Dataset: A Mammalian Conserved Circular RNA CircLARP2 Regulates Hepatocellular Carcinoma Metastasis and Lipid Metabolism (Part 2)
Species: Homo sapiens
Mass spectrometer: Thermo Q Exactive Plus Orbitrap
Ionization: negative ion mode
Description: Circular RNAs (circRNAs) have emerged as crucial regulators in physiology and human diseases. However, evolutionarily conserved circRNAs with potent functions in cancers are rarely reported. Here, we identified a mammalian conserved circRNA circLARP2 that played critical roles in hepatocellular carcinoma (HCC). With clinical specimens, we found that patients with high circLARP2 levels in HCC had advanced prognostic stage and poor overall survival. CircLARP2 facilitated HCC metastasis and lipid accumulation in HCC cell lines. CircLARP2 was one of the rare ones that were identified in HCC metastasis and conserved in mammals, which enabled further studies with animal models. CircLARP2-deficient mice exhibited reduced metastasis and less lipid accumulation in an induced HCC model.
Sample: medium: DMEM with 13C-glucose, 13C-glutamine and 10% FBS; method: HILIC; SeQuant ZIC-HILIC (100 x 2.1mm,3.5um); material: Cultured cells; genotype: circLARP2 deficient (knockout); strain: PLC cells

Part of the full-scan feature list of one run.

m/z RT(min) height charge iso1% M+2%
777.553 10.36 2.0e5 1 72 36
932.523 10.36 1.6e5 - - -
664.589 10.37 1.4e5 - - -
776.551 10.38 2.9e5 - - -
730.567 10.38 2.4e5 - - -
780.564 10.38 1.5e5 - - -
117.919 10.39 3.9e5 - - -
132.868 10.41 5.1e5 - - -
113.926 10.41 2.1e5 - - -
134.047 10.41 2.0e5 - - -
666.596 10.43 1.5e5 1 51 82
887.566 10.44 3.4e5 1 61 54
664.589 10.44 2.2e5 - - -
638.573 10.44 1.3e5 - - -
132.868 10.48 5.3e5 - - -
423.421 10.49 2.2e5 1 30 -
129.976 10.50 5.1e5 - - -
132.868 10.50 7.0e5 - - -
362.938 10.50 3.0e5 - - -
854.674 10.51 1.9e5 - - -
864.707 10.51 1.8e5 1 76 92
860.694 10.52 3.5e5 1 65 63
872.734 10.52 1.5e5 - - -
946.639 10.52 1.4e5 1 55 66
334.906 10.53 8.5e5 1 19 -
453.926 10.53 5.6e5 - - -
538.869 10.53 5.1e5 - - -
117.919 10.53 4.5e5 - - -
333.938 10.53 4.0e5 - - -
284.877 10.53 3.9e5 1 25 -
117.928 10.53 3.2e5 - - -
132.942 10.53 3.0e5 - - -
401.925 10.53 2.5e5 - - -
430.925 10.53 2.4e5 - - -
392.865 10.53 1.7e5 - - -
220.965 10.53 1.5e5 - - -
566.900 10.53 1.4e5 1 29 -
250.965 10.53 2.4e5 - - -
792.861 10.54 8.7e5 - - -
200.859 10.54 5.9e5 - - -
266.919 10.54 5.7e5 - - -
113.989 10.54 4.6e5 - - -
102.938 10.54 4.3e5 - - -
444.891 10.54 3.4e5 - - -
288.953 10.54 3.4e5 - - -
104.954 10.54 3.2e5 - - -
312.909 10.54 3.2e5 - - -
318.952 10.54 2.9e5 - - -
356.940 10.54 2.7e5 - - -
996.823 10.54 1.9e5 - - -
673.876 10.54 1.8e5 - - -
742.831 10.54 1.7e5 - - -
234.981 10.54 1.4e5 - - -
510.881 10.55 8.9e5 1 9 35
215.922 10.55 1.9e5 - - -
658.890 10.55 1.4e5 - - -
899.606 10.55 1.4e5 - - -
374.906 10.55 8.9e5 - - -
402.894 10.55 8.5e5 1 16 -
102.957 10.55 7.9e5 - - -
249.964 10.55 6.8e5 - - -
128.950 10.55 4.6e5 - - -
860.848 10.55 4.6e5 1 22 -
170.944 10.55 3.7e5 - - -
928.836 10.55 3.6e5 1 14 -
606.856 10.55 3.6e5 - - -
222.841 10.55 3.5e5 - - -
121.029 10.55 3.4e5 - - -
265.951 10.55 2.8e5 - - -
376.903 10.55 2.8e5 - - -
469.913 10.55 2.7e5 - - -
424.928 10.55 2.5e5 - - -
492.915 10.55 2.4e5 - - -
674.844 10.55 2.3e5 - - -
850.819 10.55 2.2e5 - - -
199.931 10.55 1.9e5 - - -
560.903 10.55 1.9e5 - - -
498.913 10.55 1.6e5 - - -
263.012 10.55 1.4e5 - - -
782.832 10.56 2.8e5 - - -
537.901 10.56 2.6e5 - - -
648.854 10.56 2.1e5 - - -
442.894 10.57 8.9e5 - - -
578.869 10.57 7.7e5 1 10 35
646.857 10.57 5.5e5 - - -
714.844 10.57 4.0e5 1 15 37
657.889 10.57 2.5e5 - - -
386.940 10.57 2.1e5 - - -
454.927 10.57 2.0e5 - - -
605.888 10.57 1.9e5 - - -
188.903 10.57 1.7e5 - - -
296.890 10.57 1.6e5 - - -
102.957 10.57 7.0e5 - - -
129.976 10.57 5.7e5 - - -
470.881 10.57 4.9e5 - - -
132.868 10.57 5.9e5 - - -
226.963 10.57 5.6e5 - - -
114.990 10.57 1.9e5 - - -
197.963 10.57 1.8e5 - - -
834.679 10.60 2.2e5 1 49 67
